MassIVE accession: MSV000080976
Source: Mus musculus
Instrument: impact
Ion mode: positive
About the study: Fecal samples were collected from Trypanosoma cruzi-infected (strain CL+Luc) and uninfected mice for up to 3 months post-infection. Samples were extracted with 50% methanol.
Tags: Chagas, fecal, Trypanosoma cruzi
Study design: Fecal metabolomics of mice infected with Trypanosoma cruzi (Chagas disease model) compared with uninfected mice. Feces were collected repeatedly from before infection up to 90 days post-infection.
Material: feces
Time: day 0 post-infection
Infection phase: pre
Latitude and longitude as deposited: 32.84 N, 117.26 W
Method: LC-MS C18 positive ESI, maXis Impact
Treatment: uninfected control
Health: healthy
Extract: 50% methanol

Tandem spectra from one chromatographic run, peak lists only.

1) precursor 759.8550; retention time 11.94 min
strong (>30%): 759.855
medium (5-30%): 467.309
weak (<5%): 402.262 489.321 431.280 438.288 460.301 496.330 737.500 175.137

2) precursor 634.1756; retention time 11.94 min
strong (>30%): 634.175
medium (5-30%): 226.954 158.969 631.397 438.289
weak (<5%): 525.353 554.374 467.316 632.417 90.982

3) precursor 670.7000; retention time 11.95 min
strong (>30%): 670.701
medium (5-30%): 667.449
weak (<5%): 667.197 533.350 569.380 504.330 555.369 613.403 562.371 453.294

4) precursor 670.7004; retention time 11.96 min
strong (>30%): 670.702
medium (5-30%): 667.442 667.198
weak (<5%): 424.272 468.300 562.372 577.378 667.693 504.330 410.257

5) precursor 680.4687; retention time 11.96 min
strong (>30%): 677.409 678.415 680.465 117.095 417.266 678.199 525.353
medium (5-30%): 518.343 547.364 409.270

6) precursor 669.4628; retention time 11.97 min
strong (>30%): 667.200 666.209 667.450 666.460 666.949 666.708 665.951 226.953 158.968 117.097

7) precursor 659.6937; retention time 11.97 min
strong (>30%): 659.696
medium (5-30%): 656.188 656.439 656.689 656.943 655.937 453.294 511.342
weak (<5%): 569.376 497.327

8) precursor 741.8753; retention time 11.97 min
strong (>30%): 438.290 496.331 467.312 447.294 409.270 525.352 737.501 679.461 621.419 563.378

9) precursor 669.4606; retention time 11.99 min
strong (>30%): 666.453 226.956 667.193 666.210 667.441 666.947 665.958 666.709 158.968 453.293

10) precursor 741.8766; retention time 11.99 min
strong (>30%): 467.312 438.290 409.269 496.331 737.503 525.354 447.294 679.461 505.335 554.373

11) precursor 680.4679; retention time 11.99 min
strong (>30%): 677.407 659.946 678.414 467.311 117.096 525.357 438.292
medium (5-30%): 496.330 554.370 175.137

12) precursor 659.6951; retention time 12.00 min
strong (>30%): 659.694
medium (5-30%): 656.188 656.443 656.691
weak (<5%): 540.358 431.276 482.312 467.312 410.253 562.375

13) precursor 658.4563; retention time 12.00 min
strong (>30%): 656.439 656.188 655.941 656.692
medium (5-30%): 447.289 656.946 460.301 402.263 525.349 655.431

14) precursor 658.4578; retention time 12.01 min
strong (>30%): 656.192 655.936 656.443 656.694 395.255 453.293
medium (5-30%): 496.328 389.251 533.352 518.340

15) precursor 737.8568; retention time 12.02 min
strong (>30%): 496.334 447.294 438.290 117.096 467.310 505.337 409.271 175.136 563.379 525.353

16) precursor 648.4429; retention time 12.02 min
strong (>30%): 648.442 645.438 645.185 644.938
medium (5-30%): 645.687 646.432 645.936 438.293 569.381 496.327

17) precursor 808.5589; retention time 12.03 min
strong (>30%): 808.557
medium (5-30%): 759.857 467.315 99.086
weak (<5%): 117.097 447.294 446.289 175.137 760.197 475.311

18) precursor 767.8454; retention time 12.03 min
strong (>30%): 745.182 744.848 745.516 745.852
medium (5-30%): 746.188 764.527 764.186 764.856 746.519 226.955

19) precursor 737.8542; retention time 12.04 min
strong (>30%): 438.289 117.095 505.336 409.268 467.310 447.294 621.419 525.352 679.460 389.254

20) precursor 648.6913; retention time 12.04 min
strong (>30%): 648.689
medium (5-30%): 645.432 645.688 645.184 646.935 511.335 645.941 646.433 525.348 525.852

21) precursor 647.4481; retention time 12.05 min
strong (>30%): 645.184 645.434 644.931 645.689
medium (5-30%): 645.941 540.355 417.266 467.312 402.258 446.287

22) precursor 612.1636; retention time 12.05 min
strong (>30%): 612.164
medium (5-30%): 467.310 87.049 380.241 226.954 482.316
weak (<5%): 405.243 158.967 540.353 409.269

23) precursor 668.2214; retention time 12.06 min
strong (>30%): 226.955 666.457 665.959 438.292 666.709 666.210 467.312 489.322 648.692 505.326

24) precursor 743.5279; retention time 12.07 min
strong (>30%): 467.311 438.290 496.331 737.502 409.268 505.335 679.461 447.293 563.376 525.353

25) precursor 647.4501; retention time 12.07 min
strong (>30%): 645.182 645.438 644.939
medium (5-30%): 645.684 645.935 496.334 460.311 467.312 409.275 447.292

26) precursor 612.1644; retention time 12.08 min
strong (>30%): 612.163
medium (5-30%): 467.314 475.309 380.244
weak (<5%): 496.331 216.922 446.282 388.241 563.376 226.954

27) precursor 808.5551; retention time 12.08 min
strong (>30%): 808.555
medium (5-30%): 475.307 533.348 760.194 157.127 759.856 446.289
weak (<5%): 467.310 417.268 745.181

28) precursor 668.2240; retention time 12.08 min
strong (>30%): 666.206 226.954 621.403 665.950 467.309 648.688 666.458 447.287 666.705 525.349

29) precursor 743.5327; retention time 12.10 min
strong (>30%): 467.312 438.292 496.335 447.296 737.505 679.463 409.271 621.420 505.338 525.357

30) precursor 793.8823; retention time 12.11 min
strong (>30%): 793.883
medium (5-30%): 745.186 744.852 467.312 453.298 745.521 117.097 482.317
weak (<5%): 540.358 409.274

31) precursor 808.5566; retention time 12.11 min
strong (>30%): 808.560
medium (5-30%): 496.338 175.138 117.096 504.332 737.507
weak (<5%): 417.267 679.466 99.086 186.130

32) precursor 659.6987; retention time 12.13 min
strong (>30%): 659.698
medium (5-30%): 496.335
weak (<5%): 409.268 438.293 380.251 467.315 489.325 525.354 511.340 447.293

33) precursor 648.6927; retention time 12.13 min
strong (>30%): 648.692
medium (5-30%): 525.357
weak (<5%): 409.271 175.136 438.296 645.192 496.337 431.283 453.302 446.283

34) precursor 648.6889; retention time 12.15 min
strong (>30%): 648.690
medium (5-30%): 496.333 438.290 117.095
weak (<5%): 576.387 467.816 467.310 645.179 646.428 377.216

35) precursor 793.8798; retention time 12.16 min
strong (>30%): 793.882
medium (5-30%): 745.182 744.848 117.096 482.318 453.297 745.516 511.334
weak (<5%): 467.312 438.290

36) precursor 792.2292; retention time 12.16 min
strong (>30%): 117.096 175.136 424.274 744.848 157.125 745.516 99.084 409.270 482.315 745.183

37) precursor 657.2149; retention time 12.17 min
strong (>30%): 117.095 496.331 409.273 467.308 489.321 431.281 460.303 403.248 570.370 483.312

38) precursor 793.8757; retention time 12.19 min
strong (>30%): 793.878
medium (5-30%): 745.180 438.289 424.271 744.844 453.295 482.313
weak (<5%): 511.336 496.329 117.095

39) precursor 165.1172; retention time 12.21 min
strong (>30%): 107.065 124.091
medium (5-30%): 148.090 83.064 66.040 108.061
weak (<5%): 125.093 163.107

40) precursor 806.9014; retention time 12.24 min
strong (>30%): 389.254 99.084 475.311 215.170 157.123 496.334 679.449 504.330 467.311 117.095
